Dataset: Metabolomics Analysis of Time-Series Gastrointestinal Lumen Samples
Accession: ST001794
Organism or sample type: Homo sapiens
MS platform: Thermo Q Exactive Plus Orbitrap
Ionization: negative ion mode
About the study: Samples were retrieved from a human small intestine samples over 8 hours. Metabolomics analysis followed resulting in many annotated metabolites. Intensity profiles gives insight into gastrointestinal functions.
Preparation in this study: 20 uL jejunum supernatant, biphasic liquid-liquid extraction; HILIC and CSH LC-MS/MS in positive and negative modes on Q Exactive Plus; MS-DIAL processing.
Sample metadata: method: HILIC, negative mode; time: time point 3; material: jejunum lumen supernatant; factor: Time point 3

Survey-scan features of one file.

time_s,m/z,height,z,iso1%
683,136.908,1.6e5,-,-
684,102.947,2.5e5,-,-
684,136.908,1.7e5,-,-
685,132.866,4.6e5,-,-
685,126.879,3.7e5,-,-
685,128.877,2.3e5,-,-
685,89.023,2.3e5,-,-
685,96.968,1.1e5,-,-
686,102.947,2.5e5,-,-
687,132.866,4.5e5,-,-
688,102.947,2.6e5,-,-
689,132.866,4.7e5,-,-
689,126.879,3.7e5,-,-
689,136.908,1.7e5,-,-
689,128.973,8.6e4,-,-
690,126.879,3.9e5,-,-
690,102.947,2.6e5,-,-
690,128.877,2.4e5,-,-
690,89.023,2.3e5,-,-
692,75.007,7.9e4,-,-
692,132.866,4.6e5,-,-
693,96.968,1.1e5,-,-
693,128.973,1.0e5,-,-
694,132.866,5.2e5,-,-
694,136.908,1.6e5,-,-
694,164.835,2.8e5,-,-
694,128.877,2.5e5,-,-
695,128.973,1.0e5,-,-
697,136.908,1.6e5,-,-
697,89.023,2.8e5,-,-
697,102.947,2.6e5,-,-
697,128.973,1.2e5,-,-
697,132.866,5.3e5,-,-
697,126.879,3.8e5,-,-
698,154.973,3.6e5,-,-
698,136.908,1.6e5,-,-
699,126.879,3.2e5,-,-
700,154.973,3.8e5,-,-
701,206.972,5.6e5,-,-
701,132.866,4.9e5,-,-
701,136.908,1.5e5,-,-
701,228.959,1.8e5,-,-
702,102.947,2.7e5,-,-
702,128.973,1.3e5,-,-
702,152.977,2.8e5,-,-
702,154.973,4.2e5,-,-
702,164.835,3.1e5,-,-
702,102.947,2.7e5,-,-
702,96.968,1.1e5,-,-
702,306.937,7.8e4,1,11
703,126.879,3.5e5,-,-
704,204.955,2.0e5,-,-
705,102.947,2.8e5,-,-
706,132.866,5.3e5,-,-
706,75.007,7.8e4,-,-
706,126.879,3.4e5,-,-
707,89.023,2.7e5,-,-
707,126.880,3.0e5,-,-
708,132.866,5.2e5,-,-
709,132.866,5.4e5,-,-
709,134.864,4.2e5,-,-
709,164.835,3.6e5,-,-
709,136.862,1.6e5,-,-
709,126.879,3.4e5,-,-
709,128.876,2.2e5,-,-
710,89.023,2.7e5,-,-
710,75.007,7.6e4,-,-
710,128.973,1.1e5,-,-
711,102.947,2.7e5,-,-
711,152.977,2.5e5,-,-
712,136.908,1.6e5,-,-
712,161.044,1.3e5,-,-
713,102.947,2.5e5,-,-
714,154.973,2.8e5,-,-
715,102.947,2.5e5,-,-
715,126.879,3.1e5,-,-
715,154.973,2.6e5,-,-
715,128.973,8.3e4,-,-
716,132.866,5.1e5,-,-
716,136.908,1.4e5,-,-
717,152.977,1.7e5,-,-
717,102.955,8.4e4,-,-
719,136.908,1.4e5,1,2
719,102.955,1.0e5,-,-
719,96.968,1.0e5,-,-
719,178.956,8.7e4,-,-
721,102.947,2.3e5,-,-
722,136.908,1.4e5,-,-
722,126.880,2.6e5,-,-
723,75.007,7.4e4,-,-
723,132.866,5.2e5,-,-
723,164.835,3.9e5,-,-
724,128.877,1.9e5,-,-
724,126.879,2.9e5,-,-
725,102.947,2.3e5,-,-
725,102.955,1.2e5,-,-
725,61.987,7.6e4,-,-
725,132.866,4.7e5,-,-
725,136.908,1.4e5,-,-
726,132.866,4.5e5,-,-
726,102.947,2.2e5,-,-
726,128.877,1.7e5,-,-
727,164.835,3.4e5,-,-
727,102.947,2.2e5,-,-
728,136.908,1.4e5,-,-
728,126.879,2.8e5,-,-
729,146.937,6.0e5,-,-
729,132.866,4.8e5,-,-
729,164.835,3.7e5,-,-
729,128.877,1.7e5,-,-
730,102.947,2.0e5,-,-
730,102.955,1.4e5,-,-
730,126.879,2.5e5,-,-
731,146.937,5.8e5,-,-
731,61.987,8.0e4,-,-
731,126.880,2.4e5,-,-
732,102.955,1.6e5,-,-
733,136.908,1.2e5,-,-
734,96.968,1.1e5,-,-
734,126.879,2.4e5,-,-
735,75.007,7.9e4,-,-
737,102.947,2.0e5,-,-
737,136.908,1.3e5,-,-
737,132.866,4.3e5,-,-
737,128.877,1.4e5,-,-
738,102.947,1.9e5,-,-
738,326.902,8.1e4,-,-
738,102.955,1.7e5,-,-
739,126.879,2.3e5,-,-
739,132.866,4.1e5,-,-
739,164.835,3.9e5,-,-
739,102.955,1.7e5,-,-
739,75.007,7.5e4,-,-
740,102.947,1.8e5,-,-
741,128.877,1.3e5,-,-
741,116.927,8.0e4,-,-
741,146.937,4.9e5,-,-
741,132.866,4.1e5,-,-
742,132.866,3.8e5,-,-
742,89.023,2.9e5,-,-
742,102.947,1.7e5,-,-
743,132.866,4.3e5,-,-
743,126.879,2.1e5,-,-
743,102.947,1.7e5,-,-
744,258.915,1.1e5,-,-
744,164.835,4.1e5,-,-
745,126.879,2.1e5,-,-
745,102.947,1.7e5,-,-
746,102.947,1.6e5,-,-
746,102.955,2.1e5,-,-
746,132.866,3.9e5,-,-
746,89.023,2.0e5,-,-
746,136.908,1.2e5,-,-
746,92.926,1.0e5,-,-
748,116.927,8.3e4,-,-
749,132.866,3.8e5,-,-
749,104.952,7.7e4,-,-
750,102.947,1.6e5,-,-
750,132.866,4.0e5,-,-
750,116.927,8.3e4,-,-
751,126.880,1.9e5,-,-
751,126.879,1.9e5,-,-
751,116.927,8.8e4,-,-
752,61.987,1.1e5,-,-
752,104.952,8.8e4,-,-
753,132.866,3.7e5,-,-
753,92.926,1.3e5,-,-
754,92.926,1.2e5,-,-
754,116.927,9.1e4,-,-
755,102.947,1.3e5,-,-
756,132.866,3.6e5,-,-
756,116.927,9.4e4,-,-
757,104.952,8.5e4,-,-
757,75.007,7.8e4,-,-
757,96.968,8.1e4,-,-
758,158.845,1.0e5,-,-
758,92.926,1.4e5,-,-
758,61.987,1.1e5,-,-
758,89.023,2.3e5,-,-
759,104.952,9.6e4,-,-
759,240.910,1.1e5,-,-
760,102.947,1.4e5,-,-
761,116.927,1.1e5,-,-
761,132.866,3.3e5,-,-
761,61.987,1.3e5,-,-
761,75.007,7.9e4,-,-
762,116.927,1.2e5,-,-
763,146.937,3.8e5,-,-
763,92.927,1.3e5,-,-
763,116.927,1.1e5,-,-
764,132.866,3.1e5,-,-
764,92.926,1.6e5,-,-
766,116.927,1.1e5,-,-
766,132.866,3.1e5,-,-
767,89.023,2.3e5,-,-
768,132.866,3.4e5,-,-
768,92.926,1.8e5,-,-
768,116.927,1.3e5,-,-
769,222.849,7.7e4,-,-
770,126.879,1.5e5,-,-
770,132.866,3.3e5,-,-
771,92.926,1.8e5,-,-
771,61.987,1.2e5,-,-
772,61.987,1.2e5,-,-
772,132.866,3.0e5,-,-
773,104.952,1.1e5,-,-
774,132.866,3.1e5,-,-
774,89.023,2.3e5,-,-
774,61.987,1.4e5,-,-
774,116.927,1.5e5,-,-
775,132.866,3.2e5,-,-
775,75.007,7.7e4,-,-
775,89.023,3.1e5,-,-
775,94.924,1.4e5,-,-
776,92.926,2.3e5,-,-
776,132.866,3.2e5,-,-
777,164.835,4.1e5,-,-
777,126.879,1.3e5,-,-
777,132.866,3.1e5,-,-
777,92.926,2.3e5,-,-
777,220.852,1.1e5,-,-
778,136.908,8.5e4,-,-
778,116.927,1.6e5,-,-
779,132.866,2.9e5,-,-
779,94.924,1.7e5,-,-
780,132.866,2.9e5,-,-
781,75.007,7.4e4,-,-
782,132.866,2.9e5,-,-
782,164.835,4.0e5,-,-
782,132.866,3.1e5,-,-
782,126.879,1.1e5,-,-
782,126.904,8.0e4,-,-
783,89.023,2.8e5,-,-
785,94.924,1.8e5,-,-
785,132.866,3.0e5,-,-
785,128.877,7.7e4,-,-
785,65.013,9.9e4,-,-
787,132.866,2.8e5,-,-
787,94.924,1.8e5,-,-
787,92.926,2.6e5,-,-
788,248.960,9.0e4,1,6
788,119.945,8.3e4,-,-
788,126.904,8.8e4,-,-
788,94.924,1.8e5,-,-
788,146.937,2.3e5,-,-
789,132.866,3.0e5,-,-
789,116.927,2.2e5,-,-
789,94.924,1.8e5,-,-
789,126.904,9.4e4,-,-
791,146.937,2.2e5,-,-
791,164.835,3.6e5,-,-
791,94.924,2.0e5,-,-
791,132.866,3.0e5,-,-
791,119.945,8.5e4,-,-
792,92.926,2.8e5,-,-
793,116.927,2.3e5,-,-
793,65.013,1.1e5,-,-
793,132.866,2.8e5,-,-
793,126.903,9.3e4,-,-
793,61.987,1.6e5,-,-
794,61.987,1.7e5,-,-
794,132.866,2.9e5,-,-
794,164.835,3.7e5,-,-
795,104.952,1.2e5,-,-
795,119.945,8.3e4,-,-
796,92.926,3.1e5,-,-
796,164.835,3.4e5,-,-
796,94.924,2.1e5,-,-
797,94.924,2.0e5,-,-
797,89.023,2.1e5,-,-
797,65.013,1.1e5,-,-
798,94.924,2.2e5,-,-
798,119.945,9.3e4,-,-
798,146.937,1.9e5,-,-
800,102.955,3.7e5,-,-
800,89.023,2.8e5,-,-
800,92.926,3.1e5,-,-
800,132.866,2.7e5,-,-
800,126.904,1.1e5,-,-
801,116.927,2.7e5,-,-
801,146.937,1.9e5,1,3
801,94.924,2.3e5,-,-
802,126.904,9.9e4,-,-
802,104.952,1.3e5,-,-
802,126.903,1.1e5,-,-
803,65.013,1.2e5,-,-
803,132.866,2.6e5,-,-
803,119.945,8.8e4,-,-
803,89.023,2.9e5,-,-
803,126.904,1.1e5,-,-
803,96.968,7.6e4,-,-
803,164.835,3.3e5,-,-
803,132.866,2.8e5,-,-
804,61.987,1.8e5,-,-
804,146.937,1.7e5,1,4
804,92.926,3.4e5,-,-
804,116.927,3.2e5,-,-
804,65.013,1.2e5,-,-
804,126.904,1.2e5,-,-
804,126.879,7.6e4,-,-
804,100.932,8.4e4,-,-
805,132.866,2.7e5,-,-
805,119.945,9.3e4,-,-
806,92.926,3.3e5,-,-
806,65.013,1.4e5,-,-
806,132.866,2.6e5,-,-
806,94.924,2.3e5,-,-
806,119.945,9.3e4,-,-
807,61.987,1.9e5,-,-
807,126.904,1.2e5,-,-
808,119.945,9.2e4,-,-
808,89.023,2.2e5,-,-
808,100.932,9.4e4,-,-
809,132.866,2.6e5,-,-
809,126.904,1.3e5,-,-
809,119.945,9.1e4,-,-
810,100.932,9.2e4,-,-
811,61.987,2.0e5,-,-
812,132.866,2.4e5,-,-
812,100.932,1.1e5,-,-
813,94.924,2.4e5,-,-
813,61.987,2.1e5,-,-
813,126.903,1.3e5,-,-
813,119.945,9.3e4,-,-
813,100.932,1.1e5,-,-
813,132.866,2.5e5,-,-
813,65.013,1.3e5,-,-
814,89.023,2.9e5,-,-
814,94.924,2.4e5,-,-
814,75.007,7.6e4,-,-
814,92.926,3.8e5,-,-
814,61.987,2.1e5,-,-
816,94.924,2.3e5,-,-
816,126.904,1.5e5,-,-
816,100.932,1.2e5,-,-
817,132.866,2.4e5,-,-
817,115.919,9.9e4,-,-
818,100.932,1.3e5,-,-
818,94.924,2.7e5,-,-
818,61.987,2.1e5,-,-
818,119.945,9.7e4,-,-
818,126.904,1.5e5,-,-
818,65.013,1.7e5,-,-
818,119.945,1.0e5,-,-
818,140.985,7.5e4,-,-
819,94.924,2.7e5,-,-
819,132.866,2.4e5,-,-
819,92.926,3.9e5,-,-
819,89.023,3.1e5,-,-
819,61.987,2.1e5,-,-
819,100.932,1.4e5,-,-
819,132.866,2.3e5,-,-
821,132.866,2.2e5,-,-
821,119.945,1.0e5,-,-
821,100.932,1.4e5,-,-
822,115.919,1.2e5,-,-
822,119.945,1.1e5,-,-
822,61.987,2.2e5,-,-
823,126.904,1.8e5,-,-
823,100.932,1.5e5,-,-
823,65.013,1.4e5,-,-
823,132.866,2.3e5,-,-
823,61.987,2.1e5,-,-
824,115.919,1.2e5,-,-
824,61.987,2.2e5,-,-
824,140.985,7.4e4,-,-
825,115.919,1.3e5,-,-
825,126.904,1.8e5,-,-
826,100.932,1.7e5,-,-
826,94.924,2.7e5,-,-
826,92.926,3.9e5,-,-
826,61.987,2.3e5,-,-
827,94.924,2.7e5,-,-
827,132.866,2.2e5,-,-
827,126.904,2.0e5,-,-
827,115.919,1.3e5,-,-
827,119.945,9.9e4,-,-
827,140.985,7.9e4,-,-
828,115.919,1.4e5,-,-
829,89.023,2.2e5,-,-
829,61.987,2.3e5,-,-
829,126.904,2.1e5,-,-
829,119.945,1.0e5,-,-
830,102.955,2.8e5,-,-
830,100.932,2.0e5,-,-
831,132.866,2.1e5,-,-
831,104.952,1.0e5,-,-
831,119.945,1.0e5,-,-
832,115.919,1.5e5,-,-
832,115.919,1.7e5,-,-
832,119.945,1.0e5,-,-
833,140.985,8.0e4,-,-
833,119.945,1.0e5,-,-
833,104.952,9.3e4,-,-
834,92.926,4.0e5,-,-
834,61.987,2.4e5,-,-
834,126.904,2.2e5,-,-
834,100.932,2.4e5,-,-
834,119.945,1.1e5,-,-
834,115.919,1.6e5,-,-
